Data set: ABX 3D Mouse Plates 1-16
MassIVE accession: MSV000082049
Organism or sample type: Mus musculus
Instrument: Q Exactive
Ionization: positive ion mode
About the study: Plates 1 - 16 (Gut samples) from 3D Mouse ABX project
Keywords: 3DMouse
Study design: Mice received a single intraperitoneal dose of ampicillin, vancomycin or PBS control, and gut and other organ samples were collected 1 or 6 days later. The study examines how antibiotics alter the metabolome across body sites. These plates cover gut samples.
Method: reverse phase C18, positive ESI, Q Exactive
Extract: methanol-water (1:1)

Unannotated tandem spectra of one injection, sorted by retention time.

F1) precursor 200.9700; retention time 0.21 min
mz = { 190.9888, 84.9598, 162.9939, 134.9989, 200.9730, 153.0095, 191.9896, 172.9781, 102.9703, 120.9809 };
intensity = { 100, 42, 26, 25, 19, 11, 11, 10, 8, 3 };

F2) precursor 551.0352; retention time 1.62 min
mz = { 282.0285, 264.0180, 453.0610, 238.0397, 246.0085, 471.0742, 412.0551 };
intensity = { 100, 98, 66, 5, 4, 4, 4 };

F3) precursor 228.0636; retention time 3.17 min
mz = { 228.0663, 86.0967, 70.0657 };
intensity = { 100, 70, 11 };

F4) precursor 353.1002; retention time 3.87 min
mz = { 353.1005, 211.1476, 197.1329, 157.1009, 162.0553, 312.0981, 159.1179, 236.9016, 119.0856, 104.1377 };
intensity = { 100, 7, 4, 4, 4, 4, 4, 3, 3, 3 };

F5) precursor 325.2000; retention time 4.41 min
mz = { 325.1994, 97.0647, 151.0755, 293.0797, 81.0700, 146.1937, 148.9926, 55.9260, 72.0811 };
intensity = { 100, 9, 7, 5, 4, 4, 4, 4, 3 };

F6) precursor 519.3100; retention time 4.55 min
mz = { 447.2934, 519.3148, 148.0042, 140.0681, 109.0032, 124.0757, 95.0856, 324.1414, 381.6516, 471.0765 };
intensity = { 100, 94, 29, 7, 5, 5, 5, 5, 4, 4 };

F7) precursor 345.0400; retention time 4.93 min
mz = { 345.0367, 299.0310, 258.0041, 241.0434, 58.9955, 300.0363, 313.1081, 339.7174, 133.9476, 237.2874 };
intensity = { 100, 68, 55, 27, 12, 5, 5, 3, 3, 2 };

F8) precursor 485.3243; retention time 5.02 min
mz = { 162.1128, 485.3258, 66.7551, 381.3215, 126.7185, 173.3678, 148.3550, 57.4978, 54.4071, 53.6516 };
intensity = { 100, 74, 9, 8, 8, 8, 7, 6, 5, 5 };

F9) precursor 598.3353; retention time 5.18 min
mz = { 162.0553, 208.0609, 180.1022, 190.0502, 181.1057, 163.0587, 209.0643, 182.1074 };
intensity = { 100, 64, 44, 42, 13, 4, 4, 3 };

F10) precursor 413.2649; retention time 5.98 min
mz = { 413.2647, 158.0930, 175.1201, 70.0655, 396.3243, 381.6723, 112.0871, 389.7426, 196.9153, 115.0858 };
intensity = { 100, 17, 15, 12, 10, 8, 8, 8, 7, 7 };

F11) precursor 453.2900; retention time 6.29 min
mz = { 453.2938, 366.2612, 128.0320, 313.2745, 435.2834, 142.1154, 164.8137, 152.8090, 141.8910, 155.0096 };
intensity = { 100, 25, 24, 17, 10, 3, 2, 2, 2, 2 };

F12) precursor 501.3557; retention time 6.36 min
mz = { 459.2499, 195.0036, 104.1069, 59.0495, 99.9111, 70.9884 };
intensity = { 100, 59, 59, 47, 46, 43 };

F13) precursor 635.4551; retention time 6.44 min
mz = { 337.2057, 355.2159, 338.2087, 84.0447, 386.6733, 167.0805 };
intensity = { 100, 19, 12, 3, 3, 3 };

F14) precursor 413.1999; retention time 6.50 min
mz = { 281.1423, 145.0607, 263.1319, 413.2002, 299.1537, 282.1445, 264.1355, 107.0854, 165.0916, 149.1328 };
intensity = { 100, 38, 34, 31, 7, 5, 5, 4, 4, 4 };

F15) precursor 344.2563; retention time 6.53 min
mz = { 344.2574, 184.0737, 264.2684, 76.9224, 217.8683 };
intensity = { 100, 37, 10, 6, 6 };

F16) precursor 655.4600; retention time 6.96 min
mz = { 337.1823, 355.1939, 335.1664, 338.1870, 336.1758, 540.5854, 243.9215, 59.0499, 388.3752 };
intensity = { 100, 48, 19, 7, 5, 5, 4, 4, 4 };

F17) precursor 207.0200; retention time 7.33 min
mz = { 115.9642, 133.9749, 165.1141, 148.0869, 184.0018, 166.0980, 113.9636, 116.9721, 165.9917, 190.0980 };
intensity = { 100, 36, 12, 10, 8, 4, 3, 3, 3, 3 };

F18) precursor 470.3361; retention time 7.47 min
mz = { 470.3375, 321.2760, 90.9770, 140.0475, 87.1016 };
intensity = { 100, 60, 5, 4, 3 };

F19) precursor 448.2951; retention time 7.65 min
mz = { 448.2953, 299.2347, 151.0755, 430.3434, 184.0736, 303.2614, 345.2343, 221.0751, 360.7036, 52.0391 };
intensity = { 100, 77, 27, 11, 11, 9, 9, 8, 7, 6 };

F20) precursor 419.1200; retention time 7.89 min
mz = { 419.1199, 333.1743, 95.0858, 176.9166, 56.9652, 317.1782, 158.9066, 140.8946, 357.0427, 57.9353 };
intensity = { 100, 15, 12, 12, 12, 11, 11, 8, 7, 7 };

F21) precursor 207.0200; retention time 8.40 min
mz = { 115.9642, 133.9749, 184.0016, 165.9912, 165.1137, 116.9724, 156.9909 };
intensity = { 100, 34, 10, 7, 5, 5, 4 };

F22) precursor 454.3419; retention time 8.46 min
mz = { 454.3424, 172.0497, 305.2820, 213.0884, 306.2827 };
intensity = { 100, 15, 10, 2, 1 };

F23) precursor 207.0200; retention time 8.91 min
mz = { 115.9642, 133.9748, 184.0016, 165.1139, 165.9911, 116.9725, 156.9910, 148.0869, 113.9640, 166.0977 };
intensity = { 100, 37, 10, 6, 6, 5, 3, 3, 2, 2 };

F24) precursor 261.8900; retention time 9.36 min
mz = { 59.0496 };
intensity = { 100 };

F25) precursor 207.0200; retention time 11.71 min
mz = { 115.9643, 133.9749, 165.1141, 184.0020, 124.0868, 165.9916, 166.0980, 148.0874, 116.9723 };
intensity = { 100, 39, 10, 8, 4, 4, 3, 3, 3 };
